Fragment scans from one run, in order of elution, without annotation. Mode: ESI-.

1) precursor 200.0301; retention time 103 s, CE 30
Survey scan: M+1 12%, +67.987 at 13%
**Intense [30-100%]** 183.0045

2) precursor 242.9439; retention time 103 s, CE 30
**Intense [30-100%]** 81.2574; 160.4994; 51.1079; 50.3699; 92.8407; 94.3793; 137.8849; 146.1326

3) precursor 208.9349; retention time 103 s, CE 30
**Intense [30-100%]** 172.9576; 154.9477; 121.0305; 56.6041; 62.3712; 109.3732

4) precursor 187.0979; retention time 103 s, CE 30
**Intense [30-100%]** 85.0297; 187.0998; 125.0616; 52.8670; 104.4631

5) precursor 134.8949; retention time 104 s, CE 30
**Intense [30-100%]** 134.8951
**Faint [0-10%]** 40.7892; 65.0532; 58.7856; 79.6512

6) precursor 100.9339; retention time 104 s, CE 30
**Intense [30-100%]** 100.9338; 73.0297
**Moderate [10-30%]** 59.0141; 57.0348

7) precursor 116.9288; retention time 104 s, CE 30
**Intense [30-100%]** 116.9288
**Faint [0-10%]** 99.9260; 73.0297

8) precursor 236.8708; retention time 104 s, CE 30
**Intense [30-100%]** 236.8701
**Moderate [10-30%]** 218.8603; 209.2485; 169.9084

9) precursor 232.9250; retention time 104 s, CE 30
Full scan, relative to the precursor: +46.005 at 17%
**Intense [30-100%]** 232.9257; 214.9136; 152.4412; 86.7407; 91.2261
**Moderate [10-30%]** 70.1234; 62.5721; 92.0782; 78.7743

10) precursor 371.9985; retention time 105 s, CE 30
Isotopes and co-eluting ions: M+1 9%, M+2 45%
**Intense [30-100%]** 198.0341; 272.7664; 232.1634; 132.0948

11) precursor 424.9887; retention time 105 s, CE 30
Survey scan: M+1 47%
**Intense [30-100%]** 173.0465; 226.9417; 151.9702

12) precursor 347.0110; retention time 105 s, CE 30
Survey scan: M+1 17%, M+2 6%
**Intense [30-100%]** 173.0457
**Moderate [10-30%]** 129.0560; 310.4770; 214.0356; 56.1445; 63.8676

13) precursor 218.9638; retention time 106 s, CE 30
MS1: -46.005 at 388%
**Intense [30-100%]** 60.4609; 53.7995; 67.6943; 52.5469; 115.2268

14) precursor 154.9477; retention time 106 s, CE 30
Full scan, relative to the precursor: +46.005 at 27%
**Intense [30-100%]** 154.9475; 111.0206
**Moderate [10-30%]** 132.0120; 55.9829

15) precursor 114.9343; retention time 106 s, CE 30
**Intense [30-100%]** 114.9344
**Faint [0-10%]** 50.9780

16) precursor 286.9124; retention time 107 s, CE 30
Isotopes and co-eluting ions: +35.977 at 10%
**Intense [30-100%]** 232.9256
**Moderate [10-30%]** 160.0173; 128.1732; 196.0594

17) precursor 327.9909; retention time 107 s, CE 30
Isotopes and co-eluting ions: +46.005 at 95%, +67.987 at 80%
**Intense [30-100%]** 173.9716; 59.3561; 95.2998; 82.1509; 59.0867; 133.5395

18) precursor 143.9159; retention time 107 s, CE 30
**Intense [30-100%]** 99.9259
**Moderate [10-30%]** 143.9161
**Faint [0-10%]** 107.1688; 112.5298; 49.8212; 122.4659; 118.8109; 65.3164

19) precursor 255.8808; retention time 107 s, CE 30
**Intense [30-100%]** 154.0533; 255.8835; 237.8719

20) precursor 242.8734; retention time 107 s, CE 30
**Intense [30-100%]** 242.8739
**Moderate [10-30%]** 73.4208; 76.6447

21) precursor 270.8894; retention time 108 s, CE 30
**Intense [30-100%]** 114.9350; 108.7171; 185.8368
**Moderate [10-30%]** 55.1815

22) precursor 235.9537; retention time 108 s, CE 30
**Intense [30-100%]** 68.2879; 84.8763; 64.2776; 160.5365

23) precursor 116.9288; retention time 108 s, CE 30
**Intense [30-100%]** 116.9288
**Faint [0-10%]** 99.9260; 73.0297

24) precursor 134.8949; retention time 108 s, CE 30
**Intense [30-100%]** 134.8950
**Faint [0-10%]** 47.9107

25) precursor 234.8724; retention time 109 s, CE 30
**Intense [30-100%]** 234.8725
**Moderate [10-30%]** 124.7058; 53.2875; 50.1392; 162.6079; 55.1544

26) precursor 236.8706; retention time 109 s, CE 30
**Intense [30-100%]** 236.8715; 64.8777; 50.0650
**Moderate [10-30%]** 105.5208; 159.9296; 70.4568; 85.1236

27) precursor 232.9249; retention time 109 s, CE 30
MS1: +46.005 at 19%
**Intense [30-100%]** 232.9255; 214.9146; 110.1382; 62.0389

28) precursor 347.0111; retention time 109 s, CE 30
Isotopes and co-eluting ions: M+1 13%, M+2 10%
**Intense [30-100%]** 173.0458
**Moderate [10-30%]** 129.0560; 277.2227; 113.2668; 58.5726

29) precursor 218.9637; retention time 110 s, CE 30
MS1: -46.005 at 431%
**Intense [30-100%]** 132.7255; 132.4375; 210.4671; 67.3549; 173.9567; 115.0486; 59.0638; 92.4556

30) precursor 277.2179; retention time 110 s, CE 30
**Intense [30-100%]** 277.2189; 216.7327; 198.9218; 178.7989; 193.5369

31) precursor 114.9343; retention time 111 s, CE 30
**Intense [30-100%]** 114.9344
**Faint [0-10%]** 71.0146; 112.1304

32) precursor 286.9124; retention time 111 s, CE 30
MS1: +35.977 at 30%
**Intense [30-100%]** 232.9262; 67.5013; 91.1693; 50.7270; 120.3662; 59.4689; 140.5896; 58.7613; 53.2810; 272.2054; 66.3851

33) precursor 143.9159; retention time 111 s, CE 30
**Intense [30-100%]** 99.9260
**Moderate [10-30%]** 143.9163
**Faint [0-10%]** 82.9029; 96.0441

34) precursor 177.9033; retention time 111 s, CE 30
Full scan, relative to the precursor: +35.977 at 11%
**Intense [30-100%]** 177.9035; 153.2899; 121.9327; 45.1779; 47.7312

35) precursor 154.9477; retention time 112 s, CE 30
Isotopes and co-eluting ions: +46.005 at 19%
**Intense [30-100%]** 154.9479; 111.0204; 49.1717; 86.8956; 50.7941; 60.5127; 103.3327

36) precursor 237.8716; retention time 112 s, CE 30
**Intense [30-100%]** 237.8719
**Moderate [10-30%]** 56.0291; 220.8352; 191.9925; 163.9175

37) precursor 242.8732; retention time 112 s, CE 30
**Intense [30-100%]** 242.8729
**Moderate [10-30%]** 71.4090; 59.7571; 97.8337

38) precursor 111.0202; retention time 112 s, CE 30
**Intense [30-100%]** 111.0200; 41.9987
**Moderate [10-30%]** 84.9729

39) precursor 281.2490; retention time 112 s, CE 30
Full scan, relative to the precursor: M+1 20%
**Intense [30-100%]** 281.2474
**Moderate [10-30%]** 186.1482; 76.0050; 223.2021

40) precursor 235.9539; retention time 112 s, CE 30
**Intense [30-100%]** 126.6972; 60.6819; 84.2582; 64.0216; 91.3642; 164.0405

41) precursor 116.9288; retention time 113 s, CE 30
**Intense [30-100%]** 116.9288
**Faint [0-10%]** 99.9260; 73.0297

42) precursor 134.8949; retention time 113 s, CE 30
**Intense [30-100%]** 134.8950
**Faint [0-10%]** 95.0865; 59.0892

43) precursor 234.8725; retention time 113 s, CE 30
**Intense [30-100%]** 234.8736
**Moderate [10-30%]** 55.6659; 195.9519; 87.1831; 216.6567; 60.5377; 55.2772

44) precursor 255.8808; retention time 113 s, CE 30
**Intense [30-100%]** 255.8808; 237.8720; 145.8106; 140.8156

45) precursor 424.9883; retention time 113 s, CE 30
**Intense [30-100%]** 173.0461; 416.6173; 97.6851; 78.1484; 72.2077; 83.5723; 68.6151; 151.9120

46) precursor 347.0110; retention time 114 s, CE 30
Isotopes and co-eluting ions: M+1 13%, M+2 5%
**Intense [30-100%]** 173.0455; 114.6270; 73.6450; 139.5576

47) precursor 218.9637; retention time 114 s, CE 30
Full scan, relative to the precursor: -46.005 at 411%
**Intense [30-100%]** 51.0355; 56.8288; 101.2432; 180.8656; 80.3452; 141.9697

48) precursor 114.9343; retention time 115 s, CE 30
**Intense [30-100%]** 114.9344
**Faint [0-10%]** 49.6811; 110.0737; 101.4072; 88.2753; 82.9965

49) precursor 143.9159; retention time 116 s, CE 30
**Intense [30-100%]** 99.9260; 143.9160

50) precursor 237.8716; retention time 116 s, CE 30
**Intense [30-100%]** 237.8709
**Moderate [10-30%]** 115.7256; 129.2458; 214.4713; 53.9092

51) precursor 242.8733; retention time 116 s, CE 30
**Intense [30-100%]** 242.8736
**Moderate [10-30%]** 174.9552; 63.6846; 110.3256

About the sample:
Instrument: Thermo Orbitrap Exploris 120
Material: sterilized milk culture
Group: psychrophile
Strain: isolate B61
Treatment: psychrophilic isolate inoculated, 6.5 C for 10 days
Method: negative ion mode
Sample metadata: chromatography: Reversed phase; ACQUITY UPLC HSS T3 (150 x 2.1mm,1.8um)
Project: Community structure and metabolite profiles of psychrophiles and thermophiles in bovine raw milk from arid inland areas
